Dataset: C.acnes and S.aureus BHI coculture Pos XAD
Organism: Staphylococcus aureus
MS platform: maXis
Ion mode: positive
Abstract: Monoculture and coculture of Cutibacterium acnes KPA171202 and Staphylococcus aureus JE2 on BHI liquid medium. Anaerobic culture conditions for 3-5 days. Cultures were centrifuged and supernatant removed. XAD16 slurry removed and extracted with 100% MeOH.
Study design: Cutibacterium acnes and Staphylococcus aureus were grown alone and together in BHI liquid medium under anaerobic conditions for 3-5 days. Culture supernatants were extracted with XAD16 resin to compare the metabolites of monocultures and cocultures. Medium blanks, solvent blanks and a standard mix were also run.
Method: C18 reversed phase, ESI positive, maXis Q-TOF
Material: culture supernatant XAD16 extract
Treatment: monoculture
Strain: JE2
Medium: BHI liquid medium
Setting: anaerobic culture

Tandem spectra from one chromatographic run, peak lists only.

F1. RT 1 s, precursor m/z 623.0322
faint (<10%): 478.9864 457.9822 373.9616 353.9540 351.9601 290.9296 289.9413 | moderate (10-30%): 541.0084 475.9929 455.9873 415.9736 413.9779 393.9704 331.9533 | intense (>30%): 623.0319 558.0164 540.0062 477.9891

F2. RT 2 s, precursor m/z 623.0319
faint (<10%): 478.9881 457.9818 353.9549 351.9593 333.9499 289.9427 287.9483 | moderate (10-30%): 541.0082 475.9935 455.9866 415.9715 413.9768 393.9701 331.9526 | intense (>30%): 623.0319 558.0160 540.0060 477.9885

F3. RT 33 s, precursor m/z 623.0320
faint (<10%): 478.9896 457.9828 353.9561 351.9589 290.9252 289.9440 269.9365 | moderate (10-30%): 541.0074 475.9931 455.9875 415.9741 413.9761 393.9696 331.9540 | intense (>30%): 623.0314 558.0176 540.0059 477.9885

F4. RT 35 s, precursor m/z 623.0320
faint (<10%): 478.9863 457.9820 373.9628 351.9606 291.9376 289.9421 287.9469 | moderate (10-30%): 541.0087 475.9940 455.9873 415.9718 413.9759 393.9695 331.9536 | intense (>30%): 623.0322 558.0166 540.0060 477.9894

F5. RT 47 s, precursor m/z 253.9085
faint (<10%): 238.1673 235.1236 232.1316 185.0959 183.1476 157.0777 156.0391 147.1098 115.0878 | moderate (10-30%): 249.1303 221.1389 213.9227 129.1005 112.0876 | intense (>30%): 231.1218 176.1201 156.0757 110.0728

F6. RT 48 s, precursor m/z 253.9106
faint (<10%): 238.1654 235.1200 232.1275 195.1149 166.0618 162.1035 157.0799 130.1060 112.0892 111.0770 | moderate (10-30%): 249.1337 221.1402 183.1496 176.1183 129.1034 | intense (>30%): 231.1247 156.0774 110.0731

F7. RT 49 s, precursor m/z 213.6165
faint (<10%): 185.1011 169.0997 152.0713 115.0891 112.0880 111.0754 | moderate (10-30%): 211.1200 207.1243 162.1043 156.0779 | intense (>30%): 110.0730

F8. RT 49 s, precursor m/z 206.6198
faint (<10%): 175.0998 166.0654 162.1005 155.0908 138.0666 130.0519 129.1032 120.0602 111.0766 | moderate (10-30%): 176.1185 156.0765 | intense (>30%): 110.0732

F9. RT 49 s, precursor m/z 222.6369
faint (<10%): 221.1020 211.1219 207.1231 183.1507 177.1226 175.1189 175.1000 166.0619 162.1025 130.0520 122.0750 112.0895 111.0764 95.0636 | moderate (10-30%): 176.1191 156.0768 129.1041 | intense (>30%): 110.0733

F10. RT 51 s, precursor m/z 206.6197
faint (<10%): 175.1172 175.1029 158.0935 157.0943 138.0692 129.1036 125.0726 112.0890 111.0745 95.0627 | moderate (10-30%): 176.1190 156.0771 130.0501 | intense (>30%): 110.0728

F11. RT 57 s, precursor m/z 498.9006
faint (<10%): 432.1795 431.2047 373.1581 365.1039 363.1586 345.1516 335.0968 318.1520 227.9491 207.0367 200.0425 129.1028 | moderate (10-30%): 497.3068 191.0753 177.0612 | intense (>30%): 430.2012 226.9518 158.9652

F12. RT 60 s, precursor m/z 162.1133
faint (<10%): 130.0985 122.0692 119.0619 116.9678 110.0682 105.0701 104.0465 103.0962 | intense (>30%): 162.1134 103.0400 102.0940

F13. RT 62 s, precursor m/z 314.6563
moderate (10-30%): 300.1170 287.1356 272.1237 269.1236 227.1044 187.0719 159.0785 130.0969 116.0731 112.0887 | intense (>30%): 189.0878 175.1206 171.0777 158.0942 155.0833 143.0829 129.1031 127.0880

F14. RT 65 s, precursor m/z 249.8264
faint (<10%): 237.1355 216.0869 209.1394 205.1092 194.1301 167.1192 162.1042 157.1098 | moderate (10-30%): 238.1659 232.1276 229.1555 221.1408 195.1156 176.1190 129.1035 112.0878 | intense (>30%): 231.1241 110.0733

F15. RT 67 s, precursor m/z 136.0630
faint (<10%): 120.0399 109.0530 | intense (>30%): 136.0628 119.0368

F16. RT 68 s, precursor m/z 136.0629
faint (<10%): 120.0395 109.0518 | intense (>30%): 136.0630 119.0370

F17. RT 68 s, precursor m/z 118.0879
intense (>30%): 118.0888

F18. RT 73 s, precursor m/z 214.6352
faint (<10%): 213.1243 212.1402 185.1034 176.1234 152.0823 129.1049 112.0879 110.0730 | moderate (10-30%): 199.0718 171.0764 155.0816 140.0832 130.0975 116.0719 115.0870 | intense (>30%): 175.1197 158.0942 127.0882

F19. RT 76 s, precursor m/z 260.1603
faint (<10%): 226.1526 195.1110 175.1178 175.0913 148.0814 131.0547 130.0874 110.0733 | moderate (10-30%): 244.1656 147.1145 129.1041 127.0883 | intense (>30%): 147.0768 130.0509

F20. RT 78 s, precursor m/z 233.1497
faint (<10%): 215.1138 212.9536 203.9676 190.0980 189.1118 184.9571 171.0745 166.9473 152.0708 130.0522 111.0777 | moderate (10-30%): 217.1086 207.1209 202.9635 162.1007 149.0733 129.1059 | intense (>30%): 110.0728

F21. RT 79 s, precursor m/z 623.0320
faint (<10%): 559.0206 478.9872 457.9830 353.9547 351.9593 333.9490 331.9534 289.9413 | moderate (10-30%): 558.0156 541.0087 475.9938 455.9846 415.9724 413.9775 393.9683 | intense (>30%): 623.0330 540.0066 477.9897

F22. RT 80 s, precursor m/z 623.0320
faint (<10%): 478.9832 457.9795 353.9584 351.9580 290.9272 289.9413 287.9491 | moderate (10-30%): 541.0109 475.9943 455.9877 415.9717 413.9748 393.9702 331.9544 | intense (>30%): 623.0323 558.0164 540.0063 477.9897

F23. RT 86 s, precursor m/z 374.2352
moderate (10-30%): 260.1904 254.1632 245.0785 237.1346 231.1227 230.1575 227.0657 226.1561 209.0566 199.0721 183.1471 181.0608 175.1196 133.0642 129.1027 110.0752 | intense (>30%): 229.1557 217.0800

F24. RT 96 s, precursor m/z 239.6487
moderate (10-30%): 235.1173 211.1181 197.1050 195.1118 185.1023 181.0991 158.0930 157.1093 156.0745 140.0833 119.0514 116.0719 | intense (>30%): 175.1198 136.0771 129.1031 120.0830 112.0882 110.0729

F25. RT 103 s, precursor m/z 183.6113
faint (<10%): 156.0775 136.0766 116.0721 111.0747 | intense (>30%): 110.0730

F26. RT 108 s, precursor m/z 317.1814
faint (<10%): 303.1447 240.1369 216.1041 215.1131 175.1208 171.1481 159.0772 155.0824 148.0815 136.0767 131.0545 101.0723 | moderate (10-30%): 129.1033 | intense (>30%): 261.1227 233.1289 147.0769 143.1188 130.0512

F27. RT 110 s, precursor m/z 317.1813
faint (<10%): 102.0561 | moderate (10-30%): 240.1339 222.1214 215.1128 209.0951 205.0960 199.1093 195.1166 171.1461 171.0787 136.0763 131.0545 | intense (>30%): 261.1239 233.1266 147.0766 143.1186 130.0510 129.1040

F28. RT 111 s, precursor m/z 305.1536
faint (<10%): 245.1447 226.1316 203.1026 202.1198 201.1286 138.0677 115.0881 | moderate (10-30%): 228.1166 209.1038 185.0941 173.1302 136.0772 | intense (>30%): 244.1404 227.1143

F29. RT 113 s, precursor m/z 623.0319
faint (<10%): 457.9844 395.9651 353.9563 351.9616 331.9534 290.9255 289.9428 269.9370 | moderate (10-30%): 558.0168 541.0104 475.9921 455.9860 415.9713 413.9770 393.9707 | intense (>30%): 623.0320 540.0059 477.9897

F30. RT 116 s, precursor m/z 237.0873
faint (<10%): 136.0755 110.0724 | moderate (10-30%): 147.0641 128.0502 | intense (>30%): 146.0616

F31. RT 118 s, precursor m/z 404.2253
faint (<10%): 323.1500 249.1335 232.1256 186.0885 185.0947 181.1339 168.0794 | moderate (10-30%): 351.1413 266.1602 266.1266 245.1333 231.1223 227.1032 130.0515 129.1030 110.0740 | intense (>30%): 244.1299 147.0784

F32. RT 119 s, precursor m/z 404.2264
faint (<10%): 323.1484 305.1424 245.1303 226.1197 186.0895 156.0783 155.0901 | moderate (10-30%): 351.1389 299.1716 266.1610 266.1244 227.1032 130.0522 129.1037 110.0733 | intense (>30%): 244.1290 231.1245 147.0780

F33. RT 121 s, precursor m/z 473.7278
moderate (10-30%): 471.2184 414.1964 389.1720 388.6738 244.1260 215.1048 213.0891 171.1127 171.0791 144.1227 143.0845 102.0567 | intense (>30%): 299.1686 187.1072 186.1244 177.0874 143.1193 129.1040

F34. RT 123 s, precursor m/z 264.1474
faint (<10%): 251.1537 241.1323 185.1030 175.1174 166.0635 140.0833 120.0806 | moderate (10-30%): 245.1683 227.1086 226.1559 199.1468 157.1364 147.1136 129.1041 116.0720 112.0905 110.0739 | intense (>30%): 244.1655

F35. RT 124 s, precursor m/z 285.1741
moderate (10-30%): 254.1629 237.1382 215.1388 211.1407 185.1626 181.0987 156.0772 153.1049 141.1010 136.0794 129.1032 | intense (>30%): 270.1904 253.1643 229.0994 203.1031 185.1027 183.1492 110.0734

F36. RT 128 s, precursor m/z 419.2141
faint (<10%): 398.2023 385.1979 241.1304 157.1343 143.0849 | moderate (10-30%): 356.2040 268.1314 231.0979 228.1344 214.1306 188.1114 171.0762 129.1037 127.0882 | intense (>30%): 384.2000 197.1036 187.1084 155.0826

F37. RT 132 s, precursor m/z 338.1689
faint (<10%): 259.1577 259.0904 244.1633 155.0825 129.1043 | moderate (10-30%): 287.1520 269.1241 241.0819 227.1035 199.1093 157.1105 148.0614 130.0512 112.0889 102.0563 | intense (>30%): 286.1503 258.1553 241.1299

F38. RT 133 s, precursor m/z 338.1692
faint (<10%): 285.1656 259.0928 195.0766 140.0826 129.1061 | moderate (10-30%): 287.1553 269.1251 241.0829 227.1037 199.1069 157.1089 148.0617 130.0515 112.0884 102.0562 | intense (>30%): 286.1508 258.1557 241.1295

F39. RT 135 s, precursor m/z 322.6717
faint (<10%): 304.1621 302.1709 300.1170 231.1232 215.1375 159.0771 129.1034 120.0807 116.0721 110.0725 | moderate (10-30%): 187.0714 174.1333 171.0771 158.0944 143.0833 | intense (>30%): 175.1199 173.1291 143.1195

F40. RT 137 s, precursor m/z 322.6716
faint (<10%): 201.1217 112.0882 110.0734 | moderate (10-30%): 304.1626 300.1189 269.1237 238.1201 187.0712 176.1187 174.1346 171.0783 159.0788 158.0933 143.0824 116.0714 | intense (>30%): 175.1205 173.1294 143.1186

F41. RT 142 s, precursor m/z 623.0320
faint (<10%): 478.9859 457.9851 351.9604 333.9487 329.9595 289.9414 287.9474 | moderate (10-30%): 541.0089 475.9926 455.9860 415.9717 413.9755 393.9693 331.9528 | intense (>30%): 623.0338 558.0181 540.0063 477.9907

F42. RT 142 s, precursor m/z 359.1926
faint (<10%): 261.1468 211.1058 190.0878 184.1535 110.0725 | moderate (10-30%): 143.1191 129.1044 | intense (>30%): 189.0871 183.1500

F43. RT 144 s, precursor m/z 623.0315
faint (<10%): 559.0175 478.9876 457.9827 353.9524 351.9593 329.9588 289.9415 | moderate (10-30%): 541.0070 475.9928 455.9864 415.9710 413.9752 393.9701 331.9518 | intense (>30%): 623.0317 558.0168 540.0055 477.9894

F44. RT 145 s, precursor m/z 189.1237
faint (<10%): 169.1139 154.9665 143.1201 140.1081 136.9606 131.9754 130.0672 125.0737 116.9702 114.9753 106.0620 104.0632 98.0703 95.0635 | moderate (10-30%): 186.1315 | intense (>30%): 132.1030 120.0827 103.0570

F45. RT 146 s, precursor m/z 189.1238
faint (<10%): 167.0745 155.0888 140.0072 118.9656 116.9646 113.9643 110.0736 109.0779 104.0573 | moderate (10-30%): 186.1341 153.9554 143.1171 136.9545 127.0888 118.9413 | intense (>30%): 132.1021 120.0820 103.0566

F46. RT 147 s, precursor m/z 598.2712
faint (<10%): 339.2093 240.1320 171.0786 | moderate (10-30%): 598.2703 512.2528 430.2296 329.1552 301.1497 245.1339 227.1035 187.0703 147.0783 141.0680 | intense (>30%): 515.2201 511.2520 414.1974 244.1315 159.0765

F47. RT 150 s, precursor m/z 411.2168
faint (<10%): 369.2074 357.1757 340.2102 294.1539 283.1864 244.1296 233.1332 228.1337 219.1337 211.1080 171.0778 139.0911 | moderate (10-30%): 368.2029 311.1832 188.1106 155.0818 127.0875 | intense (>30%): 187.1074

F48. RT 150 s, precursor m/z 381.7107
faint (<10%): 367.2083 351.1662 350.1825 343.2318 292.1293 257.1245 239.1132 216.1417 147.0452 146.0937 137.0793 | moderate (10-30%): 240.1335 239.1506 181.0978 119.0509 | intense (>30%): 215.1392 136.0771 129.1040

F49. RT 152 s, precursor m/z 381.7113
faint (<10%): 367.2070 351.1676 343.2346 292.1297 257.1252 240.0979 239.1145 216.1421 146.0925 137.0803 119.0510 | moderate (10-30%): 240.1334 239.1502 181.0977 147.0454 129.1035 | intense (>30%): 215.1399 136.0768

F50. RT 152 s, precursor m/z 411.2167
faint (<10%): 357.1779 340.2008 323.1804 294.1586 244.1278 233.1332 219.1364 211.1076 188.1076 167.0828 127.0877 | moderate (10-30%): 368.2008 311.1813 245.0958 228.1339 155.0818 136.0764 | intense (>30%): 187.1079

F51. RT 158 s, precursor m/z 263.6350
faint (<10%): 234.1251 228.1149 223.1544 210.1052 181.1101 157.1340 156.0775 141.0677 138.0671 120.0847 111.0760 | moderate (10-30%): 251.1486 244.1646 209.1031 166.0618 143.1192 | intense (>30%): 227.1146 110.0727

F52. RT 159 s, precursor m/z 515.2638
faint (<10%): 395.2037 266.1602 245.1675 166.0873 130.0857 120.0841 | moderate (10-30%): 515.2635 377.1915 248.1480 245.1355 244.1297 237.1112 226.1559 217.1335 147.1141 129.1039 | intense (>30%): 244.1661 110.0732

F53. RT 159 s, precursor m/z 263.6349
faint (<10%): 251.1519 245.1398 244.1650 234.1236 228.1179 223.1567 181.1083 166.0627 156.0771 147.1153 143.1186 141.0677 138.0673 120.0817 111.0776 | moderate (10-30%): 209.1041 | intense (>30%): 227.1145 110.0731

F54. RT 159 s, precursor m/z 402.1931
moderate (10-30%): 355.1635 327.1638 245.0829 240.1356 217.0826 197.1279 185.0928 157.0990 129.1034 120.0824 | intense (>30%): 373.1700 356.1479 332.1457 258.1437 235.0911 173.0930 148.0628 130.0508

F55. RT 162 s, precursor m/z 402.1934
moderate (10-30%): 356.1472 355.1619 314.1328 230.1481 | intense (>30%): 373.1737 332.1436 258.1449 240.1344 235.0926 217.0827 187.1091 185.0922 183.1482 173.0926 157.0992 148.0602 130.0512 129.1032

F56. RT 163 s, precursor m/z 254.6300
faint (<10%): 237.1383 228.1175 222.1400 222.0316 203.1443 196.1155 167.1168 167.0934 156.0791 140.0031 125.0761 120.0827 | moderate (10-30%): 209.1400 195.1129 175.1205 129.1042 | intense (>30%): 227.1121 110.0737

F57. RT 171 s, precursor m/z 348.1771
moderate (10-30%): 321.1302 303.1164 253.1102 244.1284 235.0840 171.0792 129.1044 | intense (>30%): 339.1401 291.1200 252.1099 227.1033 207.0880 201.1216 177.1032 147.0771 130.0506 120.0820 110.0738

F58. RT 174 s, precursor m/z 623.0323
faint (<10%): 541.0105 478.9834 353.9566 351.9599 241.0820 231.0963 197.1300 | moderate (10-30%): 558.0168 475.9916 455.9860 415.9722 413.9768 393.9697 331.9538 259.0920 | intense (>30%): 623.0314 540.0054 477.9880

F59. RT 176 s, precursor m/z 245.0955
faint (<10%): 153.1033 | moderate (10-30%): 182.1017 125.0723 | intense (>30%): 181.0980

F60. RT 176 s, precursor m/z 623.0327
faint (<10%): 478.9880 457.9830 351.9582 329.9585 289.9435 259.0918 197.1288 | moderate (10-30%): 541.0098 475.9927 455.9890 415.9724 413.9774 393.9682 331.9521 | intense (>30%): 623.0320 558.0153 540.0059 477.9890

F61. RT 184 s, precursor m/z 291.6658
faint (<10%): 169.1337 | moderate (10-30%): 275.1022 254.1542 247.1080 241.1362 240.0985 225.1208 222.1216 216.1425 195.1152 195.0815 131.0835 129.0664 118.0884 | intense (>30%): 240.1340 215.1375 136.0764 129.1043

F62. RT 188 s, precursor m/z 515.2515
moderate (10-30%): 303.1354 270.1930 244.1670 244.1301 231.1219 214.1199 211.1466 205.0826 171.0745 169.0956 147.0765 141.1039 129.1046 127.0887 | intense (>30%): 302.1342 186.1245 155.0822 110.0743

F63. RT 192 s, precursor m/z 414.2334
faint (<10%): 317.1855 251.1122 171.0734 | moderate (10-30%): 414.2364 286.1507 268.1650 260.1620 244.1296 240.1705 166.0863 156.0832 143.1204 130.0508 129.1012 127.0884 120.0823 | intense (>30%): 155.0826 147.0775

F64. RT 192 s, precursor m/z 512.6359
moderate (10-30%): 426.2390 408.2230 313.1519 260.1251 244.1673 231.1253 231.1019 226.1567 205.0831 186.1264 171.0788 127.0888 110.0736 | intense (>30%): 302.1356 244.1290 155.0817 147.0767 129.1038

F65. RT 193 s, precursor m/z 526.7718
faint (<10%): 526.7675 379.2079 342.2170 302.1710 301.1459 244.1639 240.1363 224.1652 187.1105 178.1351 | moderate (10-30%): 361.1989 341.2163 251.1512 244.1304 223.1543 204.1065 110.0728 | intense (>30%): 203.1034

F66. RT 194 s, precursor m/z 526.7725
faint (<10%): 501.2270 484.2105 379.2060 362.1975 301.1518 244.1663 240.1371 239.1505 204.1040 166.0534 129.1031 | moderate (10-30%): 361.1964 341.2160 251.1526 244.1293 110.0745 | intense (>30%): 223.1564 203.1030

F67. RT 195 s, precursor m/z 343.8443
moderate (10-30%): 341.1822 262.1407 245.1676 240.1306 231.1230 226.1556 186.1269 181.0990 173.0935 155.0862 130.0887 120.0824 | intense (>30%): 266.1604 244.1659 217.1348 147.1131 129.1035 110.0725

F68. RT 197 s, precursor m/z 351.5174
faint (<10%): 225.0989 141.1043 138.0699 116.0740 111.0749 | moderate (10-30%): 294.1802 240.1353 239.1487 224.1553 217.1355 203.1001 187.1069 120.0829 | intense (>30%): 251.1491 223.1552 178.1333 129.1035 110.0734

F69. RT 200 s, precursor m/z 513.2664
moderate (10-30%): 513.2691 385.2055 311.1720 272.1611 244.1278 242.1130 236.1405 226.1550 171.0768 156.0815 | intense (>30%): 260.1250 244.1674 215.1400 203.1035 155.0826 129.1035 127.0884 110.0737

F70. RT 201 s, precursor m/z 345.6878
moderate (10-30%): 341.1823 266.1599 262.1404 245.1667 245.1246 240.1290 226.1554 217.1336 215.1399 173.1276 155.0831 147.1140 130.0880 127.0885 120.0818 | intense (>30%): 244.1659 129.1039 110.0731

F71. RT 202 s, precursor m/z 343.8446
moderate (10-30%): 341.1839 288.1491 266.1608 262.1404 248.1495 240.1700 240.1283 226.1547 183.1490 130.0869 120.0820 | intense (>30%): 244.1656 217.1333 155.0834 147.1133 129.1037 127.0882 110.0728

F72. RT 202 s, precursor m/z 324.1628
faint (<10%): 271.1520 269.1588 255.1083 229.1547 213.0874 210.0898 195.0755 183.1497 183.1259 178.0901 169.0862 | moderate (10-30%): 273.1378 200.1506 | intense (>30%): 272.1350

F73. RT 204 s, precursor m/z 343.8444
faint (<10%): 248.1503 | moderate (10-30%): 341.1823 288.1491 286.1763 266.1612 245.1689 240.1281 226.1540 183.1506 147.1146 130.0876 129.1032 120.0822 | intense (>30%): 244.1658 217.1328 155.0829 127.0876 110.0732

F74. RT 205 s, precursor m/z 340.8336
moderate (10-30%): 249.0966 171.0784 129.1043 | intense (>30%): 323.1455 305.1368 288.1087 266.1250 260.1375 244.1654 244.1292 227.1035 175.1193 155.0863 147.0772 132.0823 127.0876 120.0823 110.0727
